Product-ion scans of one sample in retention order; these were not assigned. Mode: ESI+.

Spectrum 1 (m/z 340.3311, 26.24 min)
> 25 %	248.2438, 263.1267, 280.3103, 296.0524, 312.3758, 322.3284, 323.2097
≤ 25 %	244.1072, 274.2745, 297.9487

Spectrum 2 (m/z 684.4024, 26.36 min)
> 25 %	429.1742, 543.4258, 639.3924
≤ 25 %	341.1311, 355.0964, 445.1499, 544.0770, 628.3637, 638.3450, 675.5869

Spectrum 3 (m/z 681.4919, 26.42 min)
> 25 %	663.5419, 673.0854
≤ 25 %	199.1549, 295.9327, 355.8759, 377.1143, 385.2339, 547.0972, 621.4376, 672.2927

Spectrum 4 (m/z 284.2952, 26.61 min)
> 25 %	248.2365, 249.2387, 266.2244, 267.2436
≤ 25 %	164.1538, 171.2075, 178.1909, 192.2415, 228.2678, 247.2982

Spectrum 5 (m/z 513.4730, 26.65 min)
> 25 %	230.2358, 377.3271
≤ 25 %	327.2819, 411.4027, 437.3846, 450.5483, 451.4167, 453.2995, 468.4478, 495.4691

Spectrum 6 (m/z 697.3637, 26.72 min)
> 25 %	577.5176, 599.5007, 637.3033
≤ 25 %	95.0851, 120.9659, 147.0997, 184.0733, 638.3047, 652.3602, 654.0821

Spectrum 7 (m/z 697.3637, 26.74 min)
> 25 %	599.5447
≤ 25 %	548.6224, 577.5180, 613.4781, 637.4128, 638.3645, 639.5547, 654.5353, 679.5334, 680.4828

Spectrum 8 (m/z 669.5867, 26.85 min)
> 25 %	297.1099, 341.2753, 444.5311, 461.4326, 487.4633, 571.7581, 609.5894, 610.5745, 644.1993, 659.8846

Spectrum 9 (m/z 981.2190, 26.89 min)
> 25 %	674.1797, 716.6006, 717.6733, 893.4767, 894.6675, 895.4891, 896.5835, 922.7261, 944.6185, 963.0754

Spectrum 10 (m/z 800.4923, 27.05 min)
> 25 %	562.3453, 715.5156, 782.7578, 800.4856
≤ 25 %	183.9443, 659.5597, 713.6882, 741.5717, 750.5586, 764.7513

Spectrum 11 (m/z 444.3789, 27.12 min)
> 25 %	328.3423, 399.2700, 426.4333
≤ 25 %	177.0314, 219.2317, 267.9152, 332.9490, 386.8025, 402.2468, 427.3078

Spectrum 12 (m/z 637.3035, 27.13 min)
> 25 %	581.2403, 637.3026
≤ 25 %	133.0857, 393.0852, 449.1471, 525.1785

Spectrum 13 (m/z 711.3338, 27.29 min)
> 25 %	439.4266, 460.8413, 590.5418, 591.8988, 613.6895, 625.5466, 626.4570, 647.6652, 667.6093, 682.5764

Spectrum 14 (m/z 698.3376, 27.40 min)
> 25 %	542.1588, 598.2215, 654.2838
≤ 25 %	329.0958, 541.1564, 579.5333, 597.2174, 600.5042, 638.3851, 653.2772

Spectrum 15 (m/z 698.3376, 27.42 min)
> 25 %	654.3478
≤ 25 %	579.7363, 600.6524, 601.7548, 614.1701, 653.4452, 655.5235, 656.5067, 681.5717, 682.6136

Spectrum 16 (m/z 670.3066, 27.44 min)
> 25 %	573.5406, 612.6768, 652.7795, 653.6541
≤ 25 %	340.2915, 341.4142, 554.9742, 572.6955, 587.3292, 654.4579

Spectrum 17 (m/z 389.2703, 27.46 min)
> 25 %	206.0034, 306.1673, 372.2415
≤ 25 %	170.0139, 186.2206, 250.3073, 371.3836

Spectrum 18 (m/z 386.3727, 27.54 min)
> 25 %	99.9409, 185.1072, 368.3444

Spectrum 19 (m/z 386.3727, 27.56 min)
> 25 %	256.2371, 323.3952, 330.2521, 341.2007, 368.3847
≤ 25 %	260.1600, 304.2122, 328.1711, 366.3766, 369.2861

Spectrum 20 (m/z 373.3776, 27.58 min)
> 25 %	187.0957, 287.0050, 355.3045, 357.0655, 357.1365
≤ 25 %	111.0445, 128.9532, 169.0869, 263.2349, 371.2737

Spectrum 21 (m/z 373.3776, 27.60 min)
> 25 %	355.3213, 357.0189
≤ 25 %	187.1779, 261.1893, 310.1730, 313.0972, 327.3307, 328.2733, 331.1115, 357.6982

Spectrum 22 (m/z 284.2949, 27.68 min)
> 25 %	248.2372, 249.2287, 266.2374, 267.2200
≤ 25 %	143.1659, 151.1995, 185.1857, 227.2148, 247.2237, 265.2304

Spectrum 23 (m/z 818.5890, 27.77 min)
> 25 %	633.7030, 677.6589, 731.5646, 800.5365
≤ 25 %	184.0556, 678.4004, 695.6252, 775.5154, 782.4839, 801.4736

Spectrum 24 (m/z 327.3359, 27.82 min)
> 25 %	251.0823, 281.2713, 311.3102
≤ 25 %	99.1374, 133.1602, 259.2408, 263.2821, 267.1741, 309.2206, 310.2086

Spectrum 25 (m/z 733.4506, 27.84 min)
> 25 %	184.0729
≤ 25 %	135.0775, 185.0770, 191.1420, 291.6995, 318.1561, 345.9650, 424.4393, 593.2142, 718.7768

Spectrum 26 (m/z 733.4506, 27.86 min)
> 25 %	184.0271, 574.6162, 635.0814, 635.7837, 648.3207, 670.5315, 705.5045, 714.7998, 715.6010, 716.4807

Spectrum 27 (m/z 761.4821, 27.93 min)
> 25 %	184.0729, 191.1426
≤ 25 %	135.0801, 149.0953, 151.0750, 185.0765, 207.1375, 452.2172

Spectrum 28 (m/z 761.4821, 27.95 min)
> 25 %	698.4692, 716.4291
≤ 25 %	184.0503, 207.1518, 410.2104, 548.3704, 604.3970, 642.4812, 660.4464, 743.5443

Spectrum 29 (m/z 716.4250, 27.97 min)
> 25 %	207.0995, 410.1641, 548.1256, 660.3813
≤ 25 %	285.2618, 508.2566, 604.3054, 642.2356, 697.8107, 698.5743

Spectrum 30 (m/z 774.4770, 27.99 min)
> 25 %	756.6193, 774.4697
≤ 25 %	184.0241, 654.6289, 676.6357, 687.1298, 731.5425, 738.7212, 758.1210, 765.5417

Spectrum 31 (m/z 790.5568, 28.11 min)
> 25 %	184.0913, 605.6075, 772.6871, 790.5492
≤ 25 %	465.3336, 573.9866, 649.6002, 690.4330, 692.5437, 747.5253

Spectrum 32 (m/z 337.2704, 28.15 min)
> 25 %	277.1989, 281.3195, 301.2387, 307.1836, 319.3614
≤ 25 %	171.1537, 201.1748, 219.2220, 263.2263, 309.3649

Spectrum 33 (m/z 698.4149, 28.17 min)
> 25 %	599.7220, 600.6334, 642.4579, 653.3334, 681.5865
≤ 25 %	508.4010, 654.5471, 655.4763, 680.3310, 680.9523

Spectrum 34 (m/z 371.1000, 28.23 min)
> 25 %	195.0356, 285.0090
≤ 25 %	111.0439, 116.9678, 128.9534, 268.9489, 310.9965, 311.2942, 329.0067, 355.0692

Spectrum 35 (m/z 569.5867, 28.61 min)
> 25 %	284.2944, 285.2978, 286.3011
≤ 25 %	90.0754, 111.9347, 285.0173, 338.6952, 379.1120, 453.5002

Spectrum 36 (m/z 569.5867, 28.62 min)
> 25 %	284.2567, 285.2763, 286.2570

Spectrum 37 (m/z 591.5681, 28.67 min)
> 25 %	306.2858, 307.3241, 308.3120, 573.4476, 574.4163
≤ 25 %	284.3430, 428.4841, 506.9842, 517.5755, 555.7085

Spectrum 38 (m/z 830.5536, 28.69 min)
> 25 %	812.5869
≤ 25 %	183.9654, 362.1540, 496.3765, 634.4909, 650.4337, 689.6165, 771.5270, 794.6633, 813.5996

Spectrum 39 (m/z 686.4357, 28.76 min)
> 25 %	403.3633, 545.5842, 623.5701
≤ 25 %	340.3057, 384.3043, 402.4129, 550.2667, 600.8187, 631.2749, 668.5807

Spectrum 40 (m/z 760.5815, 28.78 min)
> 25 %	184.0110
≤ 25 %	281.0302, 364.2735, 397.2444, 505.2291, 575.5940, 619.4695, 675.4700, 742.4653, 743.5741

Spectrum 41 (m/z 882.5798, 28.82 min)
> 25 %	846.5728, 864.6897
≤ 25 %	184.0283, 679.5844, 697.5325, 738.6259, 766.5535, 795.5822, 823.5894, 863.9451

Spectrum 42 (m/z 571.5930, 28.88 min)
> 25 %	241.1111, 267.3145, 312.2433, 341.3716, 442.5376, 474.3367, 486.2426, 487.4195, 553.5660, 554.5753

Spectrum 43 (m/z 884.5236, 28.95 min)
> 25 %	797.5505, 866.7427
≤ 25 %	624.5764, 699.5730, 798.4404, 825.6056, 847.6360, 848.6481, 852.6318, 865.7792

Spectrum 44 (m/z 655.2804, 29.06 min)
> 25 %	637.5434, 638.3992
≤ 25 %	370.3406, 519.2089, 570.3534, 599.3154, 609.4449, 610.8767, 636.5749, 639.0657

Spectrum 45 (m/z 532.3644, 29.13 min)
> 25 %	375.1711, 431.2335, 489.2935
≤ 25 %	191.1449, 195.0034, 213.1243, 280.2136, 369.3370, 471.2857, 487.2997

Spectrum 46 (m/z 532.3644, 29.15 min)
> 25 %	471.2919, 487.3414, 489.4220
≤ 25 %	431.2558, 447.1730, 469.4504, 474.4124, 488.2282, 514.3738, 515.4573

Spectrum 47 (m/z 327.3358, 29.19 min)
> 25 %	250.8877, 309.2237
≤ 25 %	171.1711, 174.9793, 225.0096, 253.1556, 263.2359, 267.1827, 281.3305, 283.2995

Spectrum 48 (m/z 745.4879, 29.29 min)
> 25 %	191.1264, 532.2744, 555.4018, 644.4443, 700.4246
≤ 25 %	410.2369, 508.4068, 554.2972, 588.3586, 647.6138

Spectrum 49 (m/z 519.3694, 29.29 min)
> 25 %	362.1868, 418.2494, 474.3123

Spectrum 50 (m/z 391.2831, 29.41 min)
> 25 %	148.9658, 279.1789
≤ 25 %	113.0780, 167.0539, 241.0518, 251.1001, 261.2041, 331.3575, 332.3893, 373.3923

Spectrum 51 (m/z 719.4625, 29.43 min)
> 25 %	191.1425, 192.1458, 719.4591
≤ 25 %	135.0800, 136.0822, 163.1471, 193.1486, 437.2032, 463.2171, 621.4839

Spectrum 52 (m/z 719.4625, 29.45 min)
> 25 %	621.6911, 701.5826, 702.5802
≤ 25 %	437.2769, 463.0402, 599.5895, 645.6149, 646.5287, 659.5820, 661.5826

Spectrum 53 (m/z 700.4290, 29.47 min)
> 25 %	482.3117, 588.4041, 602.5256, 644.3559
≤ 25 %	191.1107, 264.0328, 410.1831, 532.2944, 615.5685, 683.3510

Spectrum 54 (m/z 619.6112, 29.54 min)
> 25 %	184.0189, 310.3532, 601.4771
≤ 25 %	279.3470, 373.3406, 375.3758, 478.4023, 574.5754, 583.4267, 602.5370

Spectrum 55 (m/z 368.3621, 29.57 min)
> 25 %	323.2188, 336.3643, 350.3446, 351.3665
≤ 25 %	282.8855, 305.2177, 309.2060, 310.0971, 327.1525, 332.3237

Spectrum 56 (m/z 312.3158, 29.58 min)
> 25 %	277.2488, 295.2410
≤ 25 %	164.0610, 227.2479, 242.1903, 275.2794, 294.3055

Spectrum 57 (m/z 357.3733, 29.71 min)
> 25 %	115.0322, 245.1145, 255.2167
≤ 25 %	132.9651, 171.1256, 268.9184, 273.2446, 312.2606, 339.2736, 340.2029

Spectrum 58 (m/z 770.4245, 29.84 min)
> 25 %	727.4092
≤ 25 %	206.0710, 223.1112, 341.3486, 548.3792, 629.5208, 647.4823, 752.5077, 753.5438

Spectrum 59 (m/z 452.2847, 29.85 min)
> 25 %	120.9811, 123.0009, 128.9526, 165.0118, 194.2302, 255.2960, 291.1644, 392.3043, 399.9084

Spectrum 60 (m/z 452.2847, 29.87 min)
> 25 %	407.3582, 434.1401, 435.2630
≤ 25 %	191.1729, 332.2497, 352.3226, 367.0384, 374.3942, 392.3692, 406.0488

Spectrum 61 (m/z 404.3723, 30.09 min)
> 25 %	137.0181, 330.2454
≤ 25 %	104.9919, 128.9531, 138.0215, 329.2423, 369.3159, 387.2713

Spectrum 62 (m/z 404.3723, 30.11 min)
> 25 %	330.2236
≤ 25 %	136.9717, 281.3251, 329.3171, 341.0536, 344.2047, 359.1633, 386.3681, 387.3412, 388.0198

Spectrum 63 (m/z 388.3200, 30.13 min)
> 25 %	343.1350, 371.2166, 388.3235
≤ 25 %	163.0700, 195.0223, 256.1666, 262.2796, 307.0274, 328.1976, 370.3309

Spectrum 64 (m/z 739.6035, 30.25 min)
> 25 %	399.3959, 596.1682, 641.5938, 654.1595, 665.4427, 695.3892, 721.6224, 722.2264, 730.6139
≤ 25 %	696.6189

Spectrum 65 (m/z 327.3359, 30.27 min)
> 25 %	250.9928
≤ 25 %	173.1956, 175.0622, 213.1132, 215.0032, 267.2292, 268.2653, 281.1294, 285.1709, 309.2672

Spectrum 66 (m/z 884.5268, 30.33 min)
> 25 %	184.0728, 797.5055
≤ 25 %	142.8936, 145.0998, 341.3034, 387.2836, 451.3469, 513.2368, 514.9014, 572.5143

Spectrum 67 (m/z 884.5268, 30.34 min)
> 25 %	699.6375, 797.5076, 866.4662
≤ 25 %	681.6643, 798.3219, 825.6365, 841.2502, 848.7135, 852.6782, 867.4116

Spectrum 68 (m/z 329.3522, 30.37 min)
> 25 %	251.0524, 252.9884
≤ 25 %	175.0356, 197.0519, 255.0373, 269.0377, 271.2116, 283.1429, 311.3392, 312.2773

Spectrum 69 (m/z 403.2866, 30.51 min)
> 25 %	205.9964, 320.1913, 386.2534
≤ 25 %	170.1036, 198.2097, 200.2311, 264.2889, 329.3006, 384.3689, 385.3587

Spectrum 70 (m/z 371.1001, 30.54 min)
> 25 %	116.9678, 195.0356, 285.0091
≤ 25 %	111.0438, 129.0541, 268.9494, 310.9956, 311.2939, 329.0063, 355.0690

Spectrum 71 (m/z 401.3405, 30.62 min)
> 25 %	365.3366, 383.3416
≤ 25 %	175.0951, 229.2170, 239.1794, 253.1755, 257.1079, 271.1816, 275.1863, 355.3566

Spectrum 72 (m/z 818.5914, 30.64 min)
> 25 %	184.0730
≤ 25 %	106.8800, 107.1161, 133.0862, 280.0923, 341.3030, 596.3825, 677.4733, 775.4527, 800.4985

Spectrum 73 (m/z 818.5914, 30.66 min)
> 25 %	633.6987, 677.5996, 775.5453, 800.6963, 801.6642
≤ 25 %	695.5624, 720.6356, 731.5347, 759.5508, 782.5087

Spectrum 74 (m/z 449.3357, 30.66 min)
> 25 %	235.0803, 431.2991
≤ 25 %	90.8733, 128.9541, 145.0967, 180.0385, 206.0540, 226.2529, 350.2413, 432.2849

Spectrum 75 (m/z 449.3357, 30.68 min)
> 25 %	431.3741
≤ 25 %	235.1490, 389.1877, 403.4363, 404.3541, 405.9915, 413.2602, 421.2594, 432.3200, 433.0720

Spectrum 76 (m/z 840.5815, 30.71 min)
> 25 %	184.0728, 207.9973
≤ 25 %	95.0856, 120.9660, 341.3039, 557.4097, 633.5814, 655.5634, 681.5024, 699.5140

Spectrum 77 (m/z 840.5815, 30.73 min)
> 25 %	655.6797, 699.6561, 822.5946
≤ 25 %	207.9687, 742.6832, 753.6427, 781.4694, 797.6686, 804.6534, 823.6288

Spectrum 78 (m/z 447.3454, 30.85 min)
> 25 %	429.3690
≤ 25 %	141.1335, 233.1337, 289.2391, 307.2454, 335.2142, 389.3994, 402.4711, 430.3336, 431.2303

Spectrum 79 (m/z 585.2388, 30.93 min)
> 25 %	521.4565, 522.4543, 539.3382, 567.4341, 568.3167, 576.6825
≤ 25 %	227.2658, 341.3303, 540.3685, 566.7540

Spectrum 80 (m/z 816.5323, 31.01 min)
> 25 %	798.5288
≤ 25 %	631.6068, 639.5038, 675.6682, 729.4700, 737.4932, 755.6084, 772.3563, 780.5830, 799.5033

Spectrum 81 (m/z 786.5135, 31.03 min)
> 25 %	184.0729, 208.0704, 645.4192, 743.3966
≤ 25 %	225.0952, 305.1212, 341.3058, 395.3121, 660.3178, 726.3708

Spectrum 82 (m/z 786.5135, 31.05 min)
> 25 %	562.4115, 645.6132, 743.4292
≤ 25 %	225.1055, 433.4038, 564.6574, 663.5421, 710.6188, 768.6458, 769.5319

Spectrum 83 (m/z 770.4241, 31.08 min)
> 25 %	727.3954
≤ 25 %	206.0709, 223.0087, 341.3202, 548.3658, 629.4376, 647.3945, 753.4366

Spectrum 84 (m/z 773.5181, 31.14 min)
> 25 %	730.3958, 756.6991
≤ 25 %	225.0416, 548.4026, 549.3979, 632.5621, 650.5406, 675.5991, 755.6510, 757.5797

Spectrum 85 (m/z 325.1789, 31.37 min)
> 25 %	290.3379, 307.3131, 308.3369
≤ 25 %	153.1380, 184.1412, 199.1303, 211.1446, 226.1498, 265.1255, 281.1644

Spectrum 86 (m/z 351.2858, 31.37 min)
> 25 %	351.2862
≤ 25 %	107.1094, 109.1009, 128.9529, 131.8960, 194.9650

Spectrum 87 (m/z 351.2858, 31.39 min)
> 25 %	231.1897, 306.2459, 323.3069, 333.2131, 334.3316
≤ 25 %	217.2443, 263.1544, 279.1529, 291.1719, 307.0080

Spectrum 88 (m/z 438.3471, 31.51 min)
> 25 %	438.3428
≤ 25 %	98.9839, 128.9526, 157.8977, 260.1720, 266.2861, 310.1036, 320.1036, 348.2649, 416.1196

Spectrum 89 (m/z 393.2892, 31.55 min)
> 25 %	113.0410, 149.0275, 149.9836, 151.0685, 280.1253, 281.2046, 375.3243
≤ 25 %	71.0797, 155.0064, 263.1939

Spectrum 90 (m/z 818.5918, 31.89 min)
> 25 %	184.0729, 677.4719
≤ 25 %	156.1397, 255.1816, 341.2970, 492.2959, 525.7467, 622.8304, 678.3507, 775.4595

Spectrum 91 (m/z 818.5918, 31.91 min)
> 25 %	633.6315, 677.6301, 731.5381, 775.6027, 800.6881
≤ 25 %	695.7549, 720.5562, 733.4479, 759.6365, 782.8530

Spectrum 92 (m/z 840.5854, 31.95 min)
> 25 %	655.5754, 822.6013
≤ 25 %	208.0327, 633.6200, 681.5406, 699.6169, 740.6592, 753.7032, 797.5500, 804.6559

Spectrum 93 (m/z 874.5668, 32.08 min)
> 25 %	689.5629, 787.5966, 856.5752
≤ 25 %	524.5519, 733.6184, 746.4813, 789.5059, 791.2216, 815.7177, 821.5691

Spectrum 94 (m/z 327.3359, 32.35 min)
> 25 %	98.9841
≤ 25 %	109.1010, 153.0699, 164.9202, 174.9919, 215.0702, 233.0355, 251.0438, 256.2632, 257.2651

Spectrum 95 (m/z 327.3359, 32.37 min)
> 25 %	251.0239
≤ 25 %	175.1339, 253.2740, 257.3051, 267.2214, 281.2556, 282.2077, 285.2194, 309.2321, 310.2004

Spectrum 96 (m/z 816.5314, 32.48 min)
> 25 %	184.0729
≤ 25 %	95.0854, 124.9993, 299.2007, 310.3091, 341.3040, 395.3149, 465.2357, 466.2376, 633.5045

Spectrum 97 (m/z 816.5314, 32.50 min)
> 25 %	675.5078, 729.4791, 798.5898
≤ 25 %	184.0538, 341.3094, 657.5009, 757.4302, 773.2810, 780.5620, 799.2631

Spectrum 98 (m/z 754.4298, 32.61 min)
> 25 %	631.4923, 655.6124, 656.6675, 694.6658, 711.4445
≤ 25 %	362.6597, 363.3044, 448.4275, 532.2064, 735.4761

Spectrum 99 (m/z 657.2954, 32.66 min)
> 25 %	202.1940, 298.3580, 329.3423, 339.3524, 373.1960, 538.4761, 638.4868, 639.6976
≤ 25 %	184.0855, 515.6298

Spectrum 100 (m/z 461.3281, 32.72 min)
> 25 %	322.3006, 443.3458, 444.3129
≤ 25 %	170.0958, 206.1205, 208.0363, 266.1967, 360.2358, 378.2782, 445.3362

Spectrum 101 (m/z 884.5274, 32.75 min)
> 25 %	184.0729, 797.5039
≤ 25 %	95.0850, 185.0769, 341.3040, 421.1966, 465.2331, 513.2345, 600.2290, 699.5312

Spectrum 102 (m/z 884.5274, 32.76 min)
> 25 %	699.6368, 797.5536, 866.6189
≤ 25 %	600.3269, 681.5917, 798.6083, 824.5977, 825.6818, 848.6298, 865.8934

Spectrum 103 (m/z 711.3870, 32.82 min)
> 25 %	612.7694, 652.4760, 692.5483
≤ 25 %	526.3655, 566.8982, 613.7031, 653.5154, 667.4126, 693.6331, 701.6371

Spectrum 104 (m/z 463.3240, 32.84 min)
> 25 %	322.3214, 444.3658, 445.3582, 446.3029
≤ 25 %	208.0372, 210.0546, 323.3242, 362.2571, 379.3136, 380.2779

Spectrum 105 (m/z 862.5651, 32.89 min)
> 25 %	184.0726, 207.9977, 721.4973, 775.5203
≤ 25 %	120.9661, 163.1112, 164.9198, 655.5668, 677.5507, 819.4744

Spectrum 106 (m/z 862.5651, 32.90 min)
> 25 %	677.6279, 775.5414, 819.5896
≤ 25 %	592.2770, 593.3433, 721.5864, 739.6774, 777.5515, 826.5907, 844.6218

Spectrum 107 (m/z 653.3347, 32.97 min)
> 25 %	447.1831
≤ 25 %	353.1441, 369.2208, 383.1746, 391.0366, 401.2589, 417.2513, 597.3577

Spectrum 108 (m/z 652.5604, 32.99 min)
> 25 %	447.2569, 467.4207, 607.4589, 634.6353, 635.4582
≤ 25 %	367.4460, 391.1295, 567.4598, 571.6121, 589.7510

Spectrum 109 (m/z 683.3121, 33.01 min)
> 25 %	598.0461, 638.1749, 649.3823, 665.5544
≤ 25 %	393.3593, 480.9835, 498.4814, 625.3585, 639.2047, 647.5226

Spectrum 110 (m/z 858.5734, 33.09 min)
> 25 %	184.0730, 207.9977, 673.5148
≤ 25 %	110.0208, 120.9659, 219.1744, 308.1249, 487.2201, 651.5352, 771.4843

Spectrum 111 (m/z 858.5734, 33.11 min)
> 25 %	673.5977, 771.5250, 840.6550
≤ 25 %	184.1117, 207.9730, 500.1966, 524.3678, 651.6529, 691.6775, 760.6134

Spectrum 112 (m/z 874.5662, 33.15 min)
> 25 %	689.6670, 787.5973, 789.2886, 856.5999
≤ 25 %	678.5234, 688.8850, 702.5444, 760.4872, 831.3971, 838.6660

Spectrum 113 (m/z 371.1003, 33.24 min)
> 25 %	195.0357, 285.0092, 355.0694
≤ 25 %	111.0439, 116.9678, 128.9532, 129.0545, 268.9496, 310.9964, 329.0068

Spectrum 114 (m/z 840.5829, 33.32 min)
> 25 %	184.0730, 207.9977
≤ 25 %	120.9661, 294.3146, 341.3037, 392.2929, 633.5849, 655.5621, 681.5075, 699.5084

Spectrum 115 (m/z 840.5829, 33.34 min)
> 25 %	655.5922, 699.6298, 822.5719
≤ 25 %	207.9310, 622.3528, 633.6984, 753.6322, 781.3995, 797.5973, 804.7112

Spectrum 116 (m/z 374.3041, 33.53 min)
> 25 %	356.2111, 358.1333, 374.3010
≤ 25 %	220.2044, 258.1870, 274.1689, 330.3317, 339.1501, 342.2774, 368.1049

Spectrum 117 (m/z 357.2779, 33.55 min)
> 25 %	293.3190, 311.2227, 357.2817
≤ 25 %	187.1630, 201.1714, 213.0547, 227.1312, 269.2617, 283.3412, 339.3553

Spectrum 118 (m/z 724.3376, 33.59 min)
> 25 %	625.6221, 626.6183, 706.5149
≤ 25 %	539.5867, 580.5720, 583.5761, 603.6241, 679.3783, 681.5005, 705.6763

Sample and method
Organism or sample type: Mus musculus
Acquired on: LTQ Orbitrap Velos
Treatment: West Nile virus E218A mutant
Strain: C57BL/6J
Time: 2 days
Extract: MPLEx chloroform/methanol, lipid phase
Method: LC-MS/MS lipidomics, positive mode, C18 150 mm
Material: brain cortex
Data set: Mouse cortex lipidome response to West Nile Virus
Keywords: omics, lipidomics, WNV
